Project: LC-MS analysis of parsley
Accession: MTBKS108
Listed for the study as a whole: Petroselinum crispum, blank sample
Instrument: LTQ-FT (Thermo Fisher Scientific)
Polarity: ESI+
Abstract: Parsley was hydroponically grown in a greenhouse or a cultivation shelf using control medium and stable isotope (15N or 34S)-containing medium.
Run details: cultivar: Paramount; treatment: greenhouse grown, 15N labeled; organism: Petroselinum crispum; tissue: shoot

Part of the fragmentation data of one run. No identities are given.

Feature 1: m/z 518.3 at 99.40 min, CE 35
#m/z, RelativeIntensity
232.8, 0.05
234.0, 0.03
265.1, 0.10
266.0, 0.11
308.9, 0.05
310.1, 0.08
321.1, 0.99
322.1, 1.00
352.2, 0.04
353.8, 0.09
483.1, 0.26
483.9, 0.78
501.0, 0.11
501.9, 0.11

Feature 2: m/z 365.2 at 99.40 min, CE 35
#m/z, RelativeIntensity
145.1, 0.35
146.9, 1.00
185.0, 0.34
189.1, 0.24
191.0, 0.21
203.0, 0.28
235.0, 0.48
249.1, 0.09
277.2, 0.09
280.2, 0.09
307.1, 0.16
319.1, 0.15
329.3, 0.09
347.3, 0.56

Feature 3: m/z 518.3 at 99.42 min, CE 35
#m/z, RelativeIntensity
191.1, 0.02
233.0, 0.06
265.0, 0.09
309.0, 0.08
321.1, 1.00
352.8, 0.06
410.6, 0.04
482.3, 0.16
483.0, 0.39
499.7, 0.02
500.8, 0.07

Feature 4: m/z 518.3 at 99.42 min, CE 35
#m/z, RelativeIntensity
233.0, 0.06
234.0, 0.04
265.0, 0.07
266.0, 0.11
309.1, 0.05
310.1, 0.08
321.0, 0.89
322.0, 1.00
352.8, 0.04
353.8, 0.07
411.7, 0.03
482.7, 0.13
483.7, 0.93
501.4, 0.20

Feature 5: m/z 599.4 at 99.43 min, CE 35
#m/z, RelativeIntensity
248.1, 0.13
318.3, 0.19
365.5, 0.13
373.3, 0.11
377.4, 0.22
378.6, 0.28
415.5, 0.13
418.3, 0.11
432.3, 0.20
542.5, 0.47
558.5, 0.11
564.4, 0.17
582.4, 1.00
583.3, 0.52

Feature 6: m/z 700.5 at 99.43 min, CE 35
#m/z, RelativeIntensity
341.0, 0.08
411.4, 0.06
446.1, 0.08
451.3, 0.07
503.5, 0.29
504.4, 1.00
630.6, 0.09
641.3, 0.06
647.8, 0.25
648.4, 0.88
665.5, 0.10
666.3, 0.12
682.8, 0.15
683.5, 0.10

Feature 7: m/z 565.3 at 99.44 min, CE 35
#m/z, RelativeIntensity
267.0, 0.15
268.0, 0.13
271.0, 0.42
309.9, 0.10
311.1, 0.15
312.1, 0.10
365.1, 0.92
366.1, 1.00
367.0, 0.88
368.1, 0.46
433.1, 0.16
528.6, 0.43
529.8, 0.70
547.5, 0.09

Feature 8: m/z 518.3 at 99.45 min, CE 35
#m/z, RelativeIntensity
232.9, 0.05
265.1, 0.08
266.0, 0.10
309.0, 0.05
310.1, 0.10
321.1, 1.00
322.1, 0.91
353.8, 0.06
410.6, 0.04
482.8, 0.16
483.8, 0.83
500.3, 0.05
501.3, 0.11
502.0, 0.05

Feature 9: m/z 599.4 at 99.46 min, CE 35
#m/z, RelativeIntensity
262.1, 0.17
264.1, 0.19
318.5, 0.16
365.4, 0.30
377.3, 0.21
400.2, 0.16
432.7, 0.24
511.1, 0.48
514.4, 0.14
542.0, 0.58
558.7, 0.22
582.4, 1.00
583.2, 0.55
591.4, 0.14

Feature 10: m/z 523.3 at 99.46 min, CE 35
#m/z, RelativeIntensity
255.3, 0.14
261.3, 0.13
270.5, 0.36
271.5, 0.20
322.9, 0.16
325.1, 0.16
399.2, 0.24
435.4, 0.18
463.4, 0.28
479.4, 0.19
486.8, 0.15
487.5, 0.18
505.4, 0.54
523.2, 1.00

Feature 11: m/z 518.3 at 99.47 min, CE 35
#m/z, RelativeIntensity
235.0, 0.04
267.0, 0.12
270.4, 0.05
296.4, 0.07
311.2, 0.12
321.1, 1.00
322.1, 0.46
323.1, 0.78
354.8, 0.09
484.2, 0.26
484.9, 0.86
501.8, 0.07
502.5, 0.05
503.1, 0.10

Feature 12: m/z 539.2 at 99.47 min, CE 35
#m/z, RelativeIntensity
281.1, 0.23
282.4, 0.35
351.3, 0.17
352.1, 0.19
369.3, 0.20
395.8, 0.16
397.4, 0.16
435.2, 0.17
451.2, 0.27
465.4, 0.17
480.8, 0.24
507.6, 0.35
520.6, 1.00
521.5, 0.79

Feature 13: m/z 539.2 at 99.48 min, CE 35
#m/z, RelativeIntensity
281.3, 0.30
282.4, 0.42
283.3, 0.17
387.5, 0.16
403.6, 0.32
416.2, 0.15
440.2, 0.14
450.7, 0.17
465.2, 0.15
478.1, 0.26
481.1, 0.31
510.2, 0.13
520.3, 1.00
521.3, 0.53

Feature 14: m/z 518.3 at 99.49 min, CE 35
#m/z, RelativeIntensity
232.9, 0.06
266.0, 0.05
267.1, 0.14
296.4, 0.05
311.1, 0.12
321.1, 1.00
322.0, 0.42
323.0, 0.81
354.1, 0.06
354.8, 0.10
484.2, 0.33
485.0, 0.75
502.4, 0.13
503.0, 0.07

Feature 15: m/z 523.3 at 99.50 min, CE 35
#m/z, RelativeIntensity
270.3, 0.31
298.5, 0.41
322.0, 0.48
323.2, 0.82
324.1, 0.50
381.3, 0.23
399.4, 0.30
433.2, 0.51
479.6, 0.27
486.6, 0.68
487.6, 0.54
504.6, 0.39
505.3, 0.72
523.5, 1.00

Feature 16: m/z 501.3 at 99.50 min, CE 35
#m/z, RelativeIntensity
165.1, 0.22
211.2, 0.35
249.1, 0.24
255.1, 0.49
281.2, 0.21
336.4, 0.31
369.1, 0.23
371.3, 0.53
415.3, 0.21
427.2, 0.26
430.4, 0.23
469.4, 0.27
483.5, 1.00
484.3, 0.25

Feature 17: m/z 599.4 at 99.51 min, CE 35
#m/z, RelativeIntensity
248.0, 0.13
264.1, 0.26
276.2, 0.18
277.9, 0.14
365.0, 0.21
500.3, 0.14
511.1, 0.32
512.1, 0.14
542.5, 0.34
554.0, 0.15
558.5, 0.28
564.3, 0.15
582.5, 1.00
583.4, 0.70

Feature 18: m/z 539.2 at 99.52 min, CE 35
#m/z, RelativeIntensity
226.5, 0.19
281.8, 0.54
282.6, 0.13
329.4, 0.12
366.4, 0.16
373.3, 0.14
425.3, 0.14
447.3, 0.17
449.4, 0.18
480.1, 0.22
481.1, 0.14
495.4, 0.27
520.5, 0.74
521.3, 1.00

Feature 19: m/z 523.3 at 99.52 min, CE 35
#m/z, RelativeIntensity
261.1, 0.15
267.4, 0.10
298.7, 0.10
321.1, 0.11
322.2, 0.23
323.1, 0.58
324.1, 0.49
433.2, 0.26
449.2, 0.12
486.6, 0.52
488.1, 0.16
504.7, 0.18
505.5, 0.31
523.3, 1.00

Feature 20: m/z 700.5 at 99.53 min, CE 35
#m/z, RelativeIntensity
309.4, 0.02
355.2, 0.02
370.9, 0.03
445.1, 0.06
485.4, 0.03
502.8, 0.05
503.5, 1.00
629.4, 0.03
647.3, 0.53
664.4, 0.05
665.2, 0.15
681.8, 0.03

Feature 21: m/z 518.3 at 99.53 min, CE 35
#m/z, RelativeIntensity
232.9, 0.06
266.2, 0.07
267.0, 0.13
310.5, 0.05
311.1, 0.09
321.1, 1.00
322.0, 0.50
323.2, 0.79
354.8, 0.12
483.5, 0.04
484.2, 0.28
484.9, 0.86
502.2, 0.12
502.9, 0.07

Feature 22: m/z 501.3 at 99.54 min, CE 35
#m/z, RelativeIntensity
255.1, 0.20
299.3, 0.29
313.2, 0.18
331.9, 0.22
337.3, 0.26
339.2, 0.21
367.4, 0.39
369.1, 0.34
409.7, 0.44
413.4, 0.31
431.4, 0.20
457.0, 0.19
483.4, 1.00
492.8, 0.26

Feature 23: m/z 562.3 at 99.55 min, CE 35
#m/z, RelativeIntensity
189.0, 0.03
191.1, 0.05
235.0, 0.07
265.0, 0.12
277.1, 0.03
309.1, 0.11
352.9, 0.05
365.1, 1.00
525.8, 0.03
526.8, 0.34

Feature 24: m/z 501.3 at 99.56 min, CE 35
#m/z, RelativeIntensity
153.2, 0.32
178.9, 0.17
195.3, 0.18
295.3, 0.28
307.3, 0.18
309.3, 0.21
336.1, 0.17
357.2, 0.16
389.1, 0.19
413.4, 0.15
420.1, 0.26
457.4, 0.31
465.2, 0.34
483.5, 1.00

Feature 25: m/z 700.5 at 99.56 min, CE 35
#m/z, RelativeIntensity
267.0, 0.03
309.3, 0.03
355.2, 0.03
371.0, 0.04
429.1, 0.02
445.0, 0.04
485.4, 0.04
503.4, 1.00
521.4, 0.03
629.3, 0.05
647.4, 0.62
664.3, 0.02
665.2, 0.22
681.5, 0.04

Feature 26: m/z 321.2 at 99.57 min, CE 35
#m/z, RelativeIntensity
103.0, 0.17
137.3, 0.03
145.1, 1.00
147.0, 0.31
189.1, 0.28
191.0, 0.12
230.9, 0.02
233.0, 0.61
235.1, 0.10
263.3, 0.05
275.4, 0.03
277.2, 0.11
303.3, 0.07
306.3, 0.04

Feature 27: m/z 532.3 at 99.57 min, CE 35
#m/z, RelativeIntensity
189.1, 0.07
191.1, 0.06
221.1, 0.04
233.0, 0.16
235.2, 0.02
265.0, 0.17
277.0, 0.03
309.0, 0.10
321.0, 1.00
352.8, 0.04
482.9, 0.14

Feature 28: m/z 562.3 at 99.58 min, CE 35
#m/z, RelativeIntensity
189.1, 0.02
191.1, 0.04
235.0, 0.07
265.0, 0.13
277.1, 0.02
309.1, 0.10
353.0, 0.03
365.0, 1.00
525.7, 0.03
526.7, 0.34

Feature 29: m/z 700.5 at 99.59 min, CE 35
#m/z, RelativeIntensity
309.3, 0.03
370.9, 0.02
413.3, 0.03
444.9, 0.03
485.4, 0.05
503.4, 1.00
520.6, 0.02
629.4, 0.03
647.4, 0.42
664.5, 0.09
665.3, 0.21
681.5, 0.02
682.3, 0.03

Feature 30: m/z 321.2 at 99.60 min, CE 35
#m/z, RelativeIntensity
103.0, 0.09
108.9, 0.02
145.0, 1.00
147.0, 0.21
189.0, 0.47
191.0, 0.16
223.0, 0.02
231.0, 0.04
233.0, 0.49
235.1, 0.02
276.7, 0.05
277.4, 0.08
278.9, 0.03
303.4, 0.05

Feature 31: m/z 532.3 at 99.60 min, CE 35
#m/z, RelativeIntensity
189.1, 0.07
191.1, 0.04
221.1, 0.04
233.0, 0.13
235.0, 0.03
265.0, 0.19
309.1, 0.10
321.0, 1.00
351.0, 0.02
352.7, 0.04
482.0, 0.02
482.8, 0.11

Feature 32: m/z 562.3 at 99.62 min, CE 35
#m/z, RelativeIntensity
189.0, 0.02
191.0, 0.04
235.0, 0.07
265.0, 0.12
309.1, 0.10
352.9, 0.05
365.1, 1.00
525.5, 0.02
526.8, 0.34

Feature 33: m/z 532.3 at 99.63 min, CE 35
#m/z, RelativeIntensity
189.1, 0.09
191.1, 0.05
221.1, 0.05
232.9, 0.16
235.2, 0.02
263.1, 0.02
265.0, 0.18
276.9, 0.02
309.1, 0.10
321.1, 1.00
352.8, 0.05
482.1, 0.02
482.8, 0.12

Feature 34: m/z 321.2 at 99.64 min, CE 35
#m/z, RelativeIntensity
100.9, 0.03
102.9, 0.12
107.0, 0.02
145.0, 1.00
146.9, 0.24
189.1, 0.30
191.1, 0.16
201.3, 0.04
232.9, 0.53
235.1, 0.11
261.2, 0.03
277.0, 0.10
291.5, 0.02
303.1, 0.12

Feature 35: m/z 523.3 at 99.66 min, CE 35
#m/z, RelativeIntensity
261.1, 0.01
361.2, 0.01
433.3, 0.02
488.1, 0.01
505.4, 0.01
523.3, 1.00

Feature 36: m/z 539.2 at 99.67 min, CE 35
#m/z, RelativeIntensity
299.2, 0.29
344.1, 0.26
373.5, 0.53
411.5, 0.26
435.4, 0.39
464.4, 0.52
465.4, 0.27
482.6, 0.77
493.3, 0.32
503.6, 0.46
509.4, 0.27
521.5, 1.00
522.3, 0.73
523.2, 0.51

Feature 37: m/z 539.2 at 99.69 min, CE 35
#m/z, RelativeIntensity
213.2, 0.23
223.0, 0.28
269.4, 0.24
408.6, 0.21
413.5, 0.19
452.2, 0.22
479.3, 0.37
482.2, 0.18
496.6, 0.18
507.6, 0.34
521.4, 0.54
522.4, 1.00
524.3, 0.18
539.6, 0.26

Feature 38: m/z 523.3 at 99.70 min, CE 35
#m/z, RelativeIntensity
261.2, 0.01
294.3, 0.01
362.3, 0.01
391.4, 0.01
423.1, 0.01
433.4, 0.01
434.3, 0.01
482.8, 0.01
505.5, 0.01
506.3, 0.01
507.2, 0.01
523.3, 1.00

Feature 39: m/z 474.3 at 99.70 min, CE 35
#m/z, RelativeIntensity
189.1, 0.09
277.1, 1.00
309.1, 0.04
365.8, 0.04
366.7, 0.39
438.9, 0.27
455.6, 0.10
456.6, 0.35
457.5, 0.04

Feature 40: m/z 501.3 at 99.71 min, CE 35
#m/z, RelativeIntensity
189.2, 0.32
231.1, 0.06
277.0, 1.00
291.8, 0.07
309.2, 0.06
321.0, 0.05
335.1, 0.05
366.9, 0.09
414.2, 0.05
439.0, 0.10
466.3, 0.05
467.0, 0.05
484.5, 0.19
485.3, 0.05

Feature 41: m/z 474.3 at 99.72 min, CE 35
#m/z, RelativeIntensity
189.0, 0.04
277.1, 1.00
309.0, 0.02
366.2, 0.12
366.9, 0.28
438.0, 0.03
438.8, 0.18
456.2, 0.21
456.9, 0.27

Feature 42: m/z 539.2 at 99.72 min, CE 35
#m/z, RelativeIntensity
185.4, 0.20
270.2, 0.23
282.3, 0.29
286.5, 0.19
333.2, 0.41
355.5, 0.39
360.5, 0.27
442.2, 0.21
465.2, 0.18
479.4, 0.25
496.4, 0.20
521.1, 0.30
522.3, 1.00
523.0, 0.20

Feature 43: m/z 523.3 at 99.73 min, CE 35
#m/z, RelativeIntensity
247.3, 0.01
253.1, 0.01
261.2, 0.02
262.3, 0.01
323.1, 0.01
357.4, 0.01
364.1, 0.01
433.3, 0.03
434.3, 0.01
462.2, 0.01
479.4, 0.01
505.5, 0.02
506.4, 0.01
523.3, 1.00

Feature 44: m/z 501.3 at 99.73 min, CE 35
#m/z, RelativeIntensity
189.1, 0.24
277.1, 1.00
309.2, 0.03
311.4, 0.04
313.9, 0.02
367.2, 0.03
434.9, 0.02
439.0, 0.04
443.6, 0.02
484.5, 0.15
485.3, 0.05

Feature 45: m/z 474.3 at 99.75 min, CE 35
#m/z, RelativeIntensity
189.1, 0.05
277.1, 1.00
309.1, 0.02
365.8, 0.02
366.7, 0.38
438.6, 0.19
439.3, 0.06
455.0, 0.03
456.6, 0.42

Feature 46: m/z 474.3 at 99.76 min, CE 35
#m/z, RelativeIntensity
189.0, 0.08
190.1, 0.07
271.2, 0.08
277.0, 0.99
278.0, 1.00
366.7, 0.25
367.3, 0.14
367.9, 0.49
429.5, 0.03
439.1, 0.07
440.0, 0.38
456.8, 0.28
457.8, 0.60
459.3, 0.04

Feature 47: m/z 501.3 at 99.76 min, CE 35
#m/z, RelativeIntensity
189.1, 0.34
277.1, 1.00
309.1, 0.08
366.8, 0.02
438.6, 0.06
484.5, 0.02

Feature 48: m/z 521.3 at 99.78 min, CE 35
#m/z, RelativeIntensity
266.8, 0.12
268.2, 0.14
269.7, 0.11
270.4, 0.28
296.5, 0.38
321.1, 0.55
322.0, 0.91
323.0, 0.49
324.2, 0.42
355.8, 0.18
485.2, 0.40
485.8, 1.00
502.8, 0.16
503.6, 0.27

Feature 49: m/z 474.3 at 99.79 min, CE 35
#m/z, RelativeIntensity
189.2, 0.07
190.0, 0.04
271.1, 0.04
277.0, 1.00
278.1, 0.88
310.1, 0.02
366.0, 0.04
366.9, 0.27
368.0, 0.39
439.3, 0.19
440.1, 0.32
456.7, 0.19
457.8, 0.83

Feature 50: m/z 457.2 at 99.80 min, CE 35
#m/z, RelativeIntensity
162.9, 0.21
203.0, 0.26
253.2, 0.42
271.1, 0.46
274.9, 0.26
302.5, 0.22
311.2, 0.23
325.3, 0.76
355.2, 0.48
369.2, 0.55
397.2, 0.33
399.4, 0.25
411.3, 0.22
439.3, 1.00

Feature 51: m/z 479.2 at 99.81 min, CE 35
#m/z, RelativeIntensity
197.0, 0.18
271.0, 0.14
280.0, 0.19
317.2, 0.18
347.1, 0.15
389.2, 0.73
390.2, 0.15
421.3, 0.32
433.5, 0.15
442.3, 0.18
443.2, 0.43
460.3, 0.55
461.3, 1.00
479.5, 0.20

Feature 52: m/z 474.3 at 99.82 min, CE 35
#m/z, RelativeIntensity
189.1, 0.07
190.1, 0.04
277.0, 1.00
278.0, 0.80
310.1, 0.03
366.5, 0.13
367.7, 0.55
439.2, 0.10
439.9, 0.34
456.5, 0.10
457.6, 0.64

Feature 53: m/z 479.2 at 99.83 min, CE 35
#m/z, RelativeIntensity
279.1, 0.16
287.2, 0.16
307.0, 0.21
349.2, 0.16
389.3, 1.00
391.1, 0.24
405.0, 0.28
419.3, 0.38
421.1, 0.18
433.3, 0.19
443.4, 0.42
460.4, 0.38
461.2, 0.88
461.8, 0.57

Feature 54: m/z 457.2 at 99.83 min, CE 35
#m/z, RelativeIntensity
207.2, 0.29
218.0, 0.14
230.0, 0.14
263.0, 0.18
273.3, 0.19
275.2, 0.17
309.3, 0.29
325.3, 0.20
354.9, 0.24
369.1, 0.19
397.4, 0.20
421.4, 0.21
439.3, 1.00
442.1, 0.28

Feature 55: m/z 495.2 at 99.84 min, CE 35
#m/z, RelativeIntensity
242.3, 0.14
289.1, 0.17
293.5, 0.18
297.4, 0.24
349.3, 0.15
367.4, 0.16
374.0, 0.15
394.2, 0.25
407.2, 0.15
423.4, 0.15
439.2, 0.41
458.4, 0.17
476.4, 0.72
477.3, 1.00

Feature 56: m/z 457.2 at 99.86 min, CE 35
#m/z, RelativeIntensity
181.2, 0.20
207.3, 0.20
209.0, 0.21
253.0, 0.44
267.4, 0.37
275.0, 0.31
325.4, 0.40
327.1, 0.24
361.5, 0.24
369.4, 0.45
399.2, 0.26
411.0, 0.30
438.8, 0.21
439.5, 1.00

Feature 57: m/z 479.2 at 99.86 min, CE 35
#m/z, RelativeIntensity
278.3, 0.44
279.2, 0.19
317.2, 0.35
389.2, 1.00
390.1, 0.24
417.0, 0.20
419.3, 0.72
420.4, 0.20
421.3, 0.46
423.1, 0.29
437.4, 0.19
444.0, 0.27
460.2, 0.24
461.3, 0.95

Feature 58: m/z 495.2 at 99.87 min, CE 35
#m/z, RelativeIntensity
205.9, 0.13
270.3, 0.25
298.4, 0.27
331.3, 0.12
366.2, 0.13
407.3, 0.29
421.5, 0.13
437.3, 0.17
438.8, 0.39
448.2, 0.14
452.4, 0.18
459.3, 0.14
476.4, 0.46
477.3, 1.00

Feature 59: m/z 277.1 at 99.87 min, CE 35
#m/z, RelativeIntensity
147.0, 0.03
189.1, 1.00

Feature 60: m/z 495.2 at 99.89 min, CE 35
#m/z, RelativeIntensity
239.2, 0.11
242.4, 0.18
270.4, 0.17
297.3, 0.09
298.4, 0.26
363.6, 0.12
396.7, 0.14
433.0, 0.17
435.3, 0.13
439.4, 0.26
467.6, 0.12
476.4, 0.48
477.3, 1.00
479.6, 0.15
